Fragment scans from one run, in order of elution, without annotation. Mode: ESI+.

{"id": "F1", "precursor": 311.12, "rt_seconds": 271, "mass": [293.013, 294.084, 265.057, 266.997, 275.022, 267.883, 282.999, 249.036, 251.242, 275.913], "rel_int": [1000, 244, 136, 96, 74, 42, 41, 38, 36, 36]}

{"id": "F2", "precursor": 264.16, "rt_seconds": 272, "mass": [246.087, 247.064, 220.151, 218.081, 204.039, 236.190, 202.024, 178.058, 176.069, 205.078], "rel_int": [1000, 230, 186, 181, 104, 82, 59, 43, 43, 39]}

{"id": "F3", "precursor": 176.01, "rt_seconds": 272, "mass": [158.063, 130.154, 159.105, 148.126, 133.100, 115.027, 116.067, 161.134, 88.977, 119.890], "rel_int": [1000, 337, 268, 107, 83, 76, 52, 52, 51, 48]}

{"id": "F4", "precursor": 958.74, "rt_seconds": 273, "mass": [939.779, 940.378, 922.159, 923.028, 470.733, 896.064, 466.151, 915.267, 472.338, 928.305], "rel_int": [1000, 999, 615, 538, 383, 372, 361, 306, 293, 268]}

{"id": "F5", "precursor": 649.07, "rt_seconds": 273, "mass": [631.076, 630.035, 612.693, 631.838, 621.414, 604.185, 595.661, 588.442, 612.096, 613.967], "rel_int": [1000, 650, 272, 175, 170, 164, 150, 146, 144, 129]}

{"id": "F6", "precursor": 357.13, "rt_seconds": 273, "mass": [339.068, 340.034, 338.238, 321.064, 311.168, 312.138, 313.259, 296.225, 314.187, 297.189], "rel_int": [1000, 266, 220, 157, 131, 113, 85, 63, 47, 45]}

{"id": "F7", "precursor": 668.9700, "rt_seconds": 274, "mass": [650.189, 651.073, 633.242, 625.333, 635.962, 607.236, 641.764, 622.236, 651.772, 623.098], "rel_int": [1000, 683, 302, 219, 188, 154, 124, 120, 119, 94]}

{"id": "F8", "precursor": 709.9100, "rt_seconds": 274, "mass": [691.079, 692.138, 674.161, 665.126, 563.623, 567.347, 651.229, 649.330, 655.098, 630.418], "rel_int": [1000, 672, 264, 225, 202, 189, 162, 157, 144, 138]}

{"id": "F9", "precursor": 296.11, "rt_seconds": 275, "mass": [278.043, 231.986, 250.090, 277.106, 252.089, 236.095, 279.139, 260.076, 251.127, 268.156], "rel_int": [1000, 852, 716, 250, 173, 162, 151, 94, 92, 61]}

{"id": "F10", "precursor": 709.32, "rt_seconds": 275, "mass": [691.124, 665.203, 691.942, 673.229, 662.763, 326.746, 519.867, 624.385, 699.692, 700.213], "rel_int": [1000, 597, 353, 277, 206, 144, 130, 126, 112, 104]}

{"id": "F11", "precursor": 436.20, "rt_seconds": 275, "mass": [222.013, 418.143, 408.172, 419.102, 364.163, 223.081, 392.124, 400.979, 390.230, 391.090], "rel_int": [1000, 781, 328, 302, 246, 146, 141, 137, 109, 93]}

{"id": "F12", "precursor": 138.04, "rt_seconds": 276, "mass": [95.956, 119.971, 120.917, 96.935, 110.101, 111.096, 94.885, 108.955, 82.010, 68.988], "rel_int": [1000, 407, 397, 303, 275, 265, 127, 90, 57, 53]}

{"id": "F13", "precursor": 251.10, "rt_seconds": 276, "mass": [233.077, 171.147, 232.111, 234.026, 215.124, 207.104, 223.122, 191.011, 206.066, 205.074], "rel_int": [1000, 246, 223, 83, 76, 65, 59, 40, 37, 35]}

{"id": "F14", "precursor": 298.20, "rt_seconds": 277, "mass": [280.103, 186.038, 280.993, 252.035, 254.135, 262.023, 270.163, 238.029, 236.060, 234.001], "rel_int": [1000, 191, 131, 116, 97, 87, 52, 46, 45, 42]}

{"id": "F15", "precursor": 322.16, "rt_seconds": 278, "mass": [304.123, 305.088, 278.164, 207.965, 276.088, 286.156, 262.153, 192.158, 294.139, 277.170], "rel_int": [1000, 223, 201, 171, 127, 117, 77, 71, 69, 66]}

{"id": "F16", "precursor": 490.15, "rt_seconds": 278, "mass": [472.070, 473.012, 454.890, 471.118, 446.116, 454.014, 444.183, 436.967, 428.222, 428.946], "rel_int": [1000, 572, 334, 191, 149, 129, 98, 77, 61, 49]}

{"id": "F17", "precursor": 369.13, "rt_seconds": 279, "mass": [351.086, 350.162, 352.219, 323.083, 333.062, 325.239, 324.104, 307.158, 306.233, 341.202], "rel_int": [1000, 245, 205, 147, 146, 103, 100, 53, 45, 39]}

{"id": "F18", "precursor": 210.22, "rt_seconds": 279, "mass": [192.039, 192.971, 182.002, 164.004, 150.053, 115.921, 165.067, 168.076, 165.994, 153.079], "rel_int": [1000, 169, 160, 150, 149, 141, 127, 86, 70, 52]}

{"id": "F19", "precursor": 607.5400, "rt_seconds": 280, "mass": [589.083, 590.144, 571.047, 563.254, 571.882, 576.276, 564.218, 499.344, 528.091, 598.746], "rel_int": [1000, 638, 258, 188, 142, 122, 109, 97, 95, 87]}

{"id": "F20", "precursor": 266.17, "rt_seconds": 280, "mass": [248.109, 266.168, 149.939, 180.075, 220.119, 198.145, 206.129, 249.052, 222.090, 238.257], "rel_int": [1000, 235, 161, 159, 156, 134, 97, 96, 85, 69]}

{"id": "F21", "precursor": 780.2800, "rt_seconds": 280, "mass": [762.017, 718.094, 762.771, 736.291, 677.676, 753.227, 744.510, 706.969, 763.418, 422.253], "rel_int": [1000, 642, 426, 363, 319, 267, 262, 218, 204, 182]}

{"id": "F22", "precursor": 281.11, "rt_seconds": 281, "mass": [263.064, 262.150, 264.101, 235.058, 237.086, 245.132, 249.013, 253.083, 222.146, 236.059], "rel_int": [1000, 284, 219, 215, 138, 105, 101, 85, 75, 71]}

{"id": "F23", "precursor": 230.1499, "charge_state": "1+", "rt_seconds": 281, "mass": [125.934, 211.959, 97.981, 202.162, 212.954, 184.143, 194.047, 170.135], "rel_int": [1000, 358, 192, 73, 60, 33, 33, 32]}

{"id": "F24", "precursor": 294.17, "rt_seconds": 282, "mass": [276.048, 277.105, 250.064, 248.101, 258.087, 234.123, 208.026, 249.088, 232.085, 275.205], "rel_int": [1000, 371, 199, 162, 116, 100, 80, 68, 63, 56]}

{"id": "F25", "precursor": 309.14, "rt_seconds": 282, "mass": [291.145, 292.068, 290.178, 265.155, 263.189, 264.142, 247.164, 248.182, 250.086, 273.157], "rel_int": [1000, 218, 155, 121, 95, 74, 57, 52, 51, 44]}

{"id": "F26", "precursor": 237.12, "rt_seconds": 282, "mass": [219.060, 220.022, 190.983, 193.174, 178.175, 177.017, 195.029, 175.170, 209.027, 201.085], "rel_int": [1000, 221, 114, 76, 57, 55, 50, 44, 39, 39]}

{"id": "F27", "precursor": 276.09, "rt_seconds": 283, "mass": [258.065, 276.090, 232.096, 258.986, 257.143, 230.058, 217.029, 231.054, 240.119, 244.032], "rel_int": [1000, 798, 255, 218, 179, 165, 118, 112, 85, 84]}

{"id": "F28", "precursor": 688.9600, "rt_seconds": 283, "mass": [671.062, 670.075, 644.311, 653.097, 635.707, 643.160, 627.052, 680.345, 679.810, 628.239], "rel_int": [1000, 684, 205, 195, 130, 124, 101, 94, 86, 85]}

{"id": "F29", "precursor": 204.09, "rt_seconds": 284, "mass": [185.982, 125.913, 167.906, 176.227, 160.011, 162.067, 186.944, 138.025, 144.151, 169.203], "rel_int": [1000, 400, 296, 108, 94, 92, 86, 65, 59, 32]}

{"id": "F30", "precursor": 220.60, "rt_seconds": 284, "mass": [201.974, 203.057, 174.029, 191.998, 176.051, 178.029, 203.998, 175.051, 193.039, 177.143], "rel_int": [1000, 900, 264, 243, 177, 150, 145, 136, 131, 125]}

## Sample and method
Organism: Ircinia campana
MS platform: 7T LTQ FT Ultra, Thermo Fisher Scientific
Study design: Dissolved organic matter in reef seawater was profiled to test how sponge metabolism changes its composition. Seawater entering (inhalant) and exiting (exhalent) two Caribbean sponge species was compared with off reef seawater.
Setting: near-shore hard bottom reef
Treatment: inhalant reef water
Material: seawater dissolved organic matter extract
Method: reverse phase LC, positive ESI, FT-ICR
Study: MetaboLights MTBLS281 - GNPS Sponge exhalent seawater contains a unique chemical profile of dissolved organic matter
